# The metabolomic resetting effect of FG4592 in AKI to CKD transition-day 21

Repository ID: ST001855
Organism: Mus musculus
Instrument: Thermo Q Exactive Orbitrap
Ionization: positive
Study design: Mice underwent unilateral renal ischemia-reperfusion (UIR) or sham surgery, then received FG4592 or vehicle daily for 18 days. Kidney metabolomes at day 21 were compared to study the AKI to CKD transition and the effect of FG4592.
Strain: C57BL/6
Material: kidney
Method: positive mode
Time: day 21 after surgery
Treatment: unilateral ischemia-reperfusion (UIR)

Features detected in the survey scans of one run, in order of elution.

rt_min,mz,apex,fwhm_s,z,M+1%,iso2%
5.72,211.1,3.4e5,111,-,-,-
5.75,167.1,3.0e6,4,1,8,17
5.75,91.1,7.9e5,7,-,-,-
5.75,199.2,7.3e5,16,-,-,-
5.75,119.1,5.6e5,12,-,-,-
5.75,107.1,5.6e5,9,-,-,-
5.75,262.2,3.9e5,12,-,-,-
5.75,331.2,3.6e5,7,-,-,-
5.75,184.1,3.1e5,6,-,-,-
5.77,444.2,3.1e6,7,1,33,-
5.77,167.1,3.0e6,4,-,-,-
5.77,207.1,2.4e6,7,-,-,-
5.77,144.1,2.0e6,7,-,-,-
5.77,190.1,1.7e6,7,1,9,11
5.77,107.0,1.4e6,7,-,-,-
5.77,304.2,1.1e6,7,-,-,-
5.77,148.1,1.1e6,7,-,-,-
5.77,93.1,9.7e5,10,-,-,-
5.77,286.2,9.4e5,9,-,-,-
5.77,119.1,8.7e5,7,-,-,-
5.77,136.1,7.8e5,7,-,-,-
5.77,350.1,7.7e5,9,-,-,-
5.77,130.1,7.4e5,9,-,-,-
5.77,121.1,7.4e5,9,-,-,-
5.77,221.1,7.2e5,7,-,-,-
5.77,114.1,7.1e5,24,-,-,-
5.77,162.1,5.8e5,7,-,-,-
5.77,285.1,3.8e5,12,-,-,-
5.77,409.1,3.7e5,4,-,-,-
5.77,125.1,2.4e5,12,-,-,-
5.80,166.1,2.0e6,7,-,-,-
5.80,172.1,1.8e6,9,-,-,-
5.80,104.1,1.4e6,35,1,6,-
5.80,267.1,1.4e6,4,1,17,-
5.80,276.2,8.0e5,9,-,-,-
5.80,111.1,5.1e5,16,-,-,-
5.80,230.1,5.1e5,7,-,-,-
5.80,156.0,4.9e5,9,-,-,-
5.80,303.1,4.8e5,9,-,-,-
5.80,220.1,4.1e5,9,-,-,-
5.80,129.1,3.9e5,13,-,-,-
5.80,199.1,3.9e5,12,-,-,-
5.80,112.0,3.7e5,45,-,-,-
5.80,286.1,3.5e5,7,-,-,-
5.82,290.2,3.4e6,7,1,19,3
5.82,240.1,1.6e6,7,-,-,-
5.82,145.0,1.3e6,13,-,-,-
5.82,86.1,1.1e6,261,-,-,-
5.82,153.1,7.8e5,6,-,-,-
5.82,107.1,5.1e5,30,1,13,-
5.82,154.1,4.7e5,15,-,-,-
5.82,129.0,3.7e5,15,-,-,-
5.82,112.1,3.6e5,15,-,-,-
5.82,223.1,3.4e5,12,-,-,-
5.82,148.1,3.4e5,6,-,-,-
5.82,156.1,2.6e5,9,-,-,-
5.85,137.0,3.9e6,15,-,-,-
5.85,172.1,1.2e6,6,-,-,-
5.85,128.1,1.0e6,20,-,-,-
5.85,102.1,9.8e5,18,-,-,-
5.85,136.1,6.1e5,7,-,-,-
5.85,208.1,5.5e5,12,-,-,-
5.85,90.5,5.4e5,15,-,-,-
5.85,99.1,3.0e5,4,-,-,-
5.85,231.1,2.4e5,4,-,-,-
5.85,140.1,2.4e5,4,-,-,-
5.85,382.1,2.1e5,10,-,-,-
5.87,324.2,2.6e6,9,1,20,-
5.87,205.1,2.0e6,18,1,12,-
5.87,144.1,8.7e5,39,1,13,-
5.87,261.1,5.9e5,6,1,29,-
5.87,172.1,4.7e5,6,-,-,-
5.87,119.1,3.3e5,40,-,-,-
5.87,153.1,2.4e5,31,-,-,-
5.89,146.1,2.9e6,6,-,-,-
5.89,302.2,8.6e5,6,-,-,-
5.89,246.1,8.6e5,7,-,-,-
5.89,206.0,7.0e5,7,-,-,-
5.89,126.1,6.8e5,6,-,-,-
5.89,144.1,5.6e5,12,1,19,-
5.89,114.1,4.9e5,26,-,-,-
5.89,341.0,4.2e5,4,-,-,-
5.89,497.1,3.8e5,6,-,-,-
5.89,125.1,3.6e5,14,-,-,-
5.89,478.8,3.0e5,6,-,-,-
5.89,273.1,2.8e5,9,-,-,-
5.89,187.1,2.8e5,9,-,-,-
5.89,248.1,2.5e5,9,-,-,-
5.92,297.1,4.2e6,7,1,15,22
5.92,311.1,2.6e6,7,-,-,-
5.92,398.2,3.5e5,7,1,19,-
5.92,140.1,2.8e5,7,-,-,-
5.92,251.1,2.4e5,7,-,-,-
5.92,174.1,2.3e5,23,-,-,-
5.94,230.1,9.9e5,6,-,-,-
5.94,136.1,6.6e5,29,-,-,-
5.94,151.1,5.2e5,18,-,-,-
5.94,334.2,3.6e5,13,-,-,-
5.94,237.2,3.1e5,19,-,-,-
5.94,203.1,2.8e5,18,-,-,-
5.97,171.1,1.8e6,11,-,-,-
5.97,280.1,1.2e6,8,-,-,-
5.97,194.1,1.1e6,20,-,-,-
5.97,258.1,1.0e6,6,1,12,-
5.97,224.1,9.6e5,11,-,-,-
5.97,158.1,4.7e5,66,-,-,-
5.97,219.1,4.0e5,5,-,-,-
5.97,160.1,3.8e5,26,-,-,-
5.97,153.1,3.4e5,10,-,-,-
5.97,264.1,3.0e5,8,-,-,-
5.97,154.0,2.6e5,29,-,-,-
5.97,181.1,2.2e5,10,-,-,-
5.99,240.2,1.9e6,6,-,-,-
5.99,312.1,1.8e6,6,1,9,-
5.99,252.1,1.7e6,8,1,9,-
5.99,195.1,1.6e6,8,-,-,-
5.99,227.1,1.1e6,6,-,-,-
5.99,220.1,9.4e5,8,-,-,-
5.99,217.1,6.6e5,6,-,-,-
5.99,180.1,5.9e5,6,-,-,-
5.99,221.1,3.4e5,43,-,-,-
5.99,151.1,3.4e5,9,-,-,-
5.99,206.1,2.4e5,6,-,-,-
6.02,382.1,9.1e5,8,1,22,-
6.02,250.0,5.1e5,6,-,-,-
6.02,158.1,5.1e5,21,-,-,-
6.02,167.1,4.4e5,14,-,-,-
6.02,140.1,3.3e5,31,-,-,-
6.02,182.1,3.2e5,15,-,-,-
6.02,208.1,2.9e5,9,-,-,-
6.02,153.1,2.3e5,64,-,-,-
6.02,137.1,2.2e5,17,-,-,-
6.05,137.0,4.0e6,9,1,11,5
6.05,128.1,1.4e6,6,-,-,-
6.05,145.0,1.2e6,42,-,-,-
6.05,153.0,9.1e5,98,-,-,-
6.05,184.1,8.4e5,6,1,17,-
6.05,144.1,7.8e5,6,1,11,-
6.05,114.1,4.8e5,56,-,-,-
6.05,129.1,3.9e5,22,-,-,-
6.05,192.1,3.0e5,14,-,-,-
6.05,99.1,2.6e5,17,-,-,-
6.07,324.2,2.4e6,28,-,-,-
6.07,202.1,2.0e6,6,-,-,-
6.07,128.1,1.8e6,13,-,-,-
6.07,461.2,8.2e5,9,-,-,-
6.07,172.0,8.0e5,275,-,-,-
6.07,359.1,7.6e5,5,-,-,-
6.07,114.1,6.3e5,20,-,-,-
6.07,111.1,5.3e5,11,-,-,-
6.07,188.1,5.0e5,8,-,-,-
6.07,236.0,3.4e5,6,-,-,-
6.07,238.0,3.3e5,6,-,-,-
6.07,170.1,2.4e5,14,-,-,-
6.10,196.1,1.6e6,6,1,8,-
6.10,341.0,8.5e5,5,-,-,-
6.10,318.2,7.9e5,6,-,-,-
6.10,126.1,5.8e5,9,1,17,-
6.10,260.1,5.2e5,9,-,-,-
6.10,184.1,4.1e5,8,-,-,-
6.10,223.1,4.0e5,8,-,-,-
6.10,179.1,2.4e5,8,-,-,-
6.10,252.2,2.2e5,22,-,-,-
6.12,243.2,1.7e6,6,-,-,-
6.12,120.1,1.5e6,9,-,-,-
6.12,485.4,1.2e6,6,-,-,-
6.12,223.1,6.5e5,6,-,-,-
6.12,243.7,6.5e5,6,-,-,-
6.12,125.1,2.2e5,11,-,-,-
6.15,171.1,1.9e6,8,-,-,-
6.15,158.1,5.2e5,36,-,-,-
6.15,203.1,4.8e5,8,-,-,-
6.15,190.1,4.5e5,6,-,-,-
6.15,172.1,4.3e5,6,-,-,-
6.15,133.1,3.9e5,12,-,-,-
6.15,129.1,3.9e5,11,-,-,-
6.15,167.0,3.2e5,8,-,-,-
6.18,137.0,3.5e6,23,-,-,-
6.18,280.2,3.4e6,11,-,-,-
6.18,376.1,1.2e6,6,-,-,-
6.18,417.2,7.7e5,6,-,-,-
6.18,224.1,7.6e5,19,-,-,-
6.18,165.1,7.1e5,6,-,-,-
6.18,178.1,6.9e5,6,-,-,-
6.18,189.1,6.6e5,9,-,-,-
6.18,183.1,4.1e5,6,-,-,-
6.18,156.0,4.1e5,25,-,-,-
6.18,151.1,3.9e5,6,-,-,-
6.18,171.1,2.6e5,11,-,-,-
6.20,144.1,5.6e5,19,-,-,-
6.20,475.3,2.4e5,6,-,-,-
6.23,232.2,3.5e6,6,1,11,-
6.23,171.1,1.7e6,8,1,13,7
6.23,308.0,9.2e5,12,-,-,-
6.23,310.0,8.8e5,6,-,-,-
6.23,170.1,7.2e5,6,-,-,-
6.23,176.1,3.1e5,6,-,-,-
6.23,248.1,2.6e5,6,-,-,-
6.25,171.1,2.0e6,4,1,11,6
6.25,102.1,1.8e6,26,1,5,-
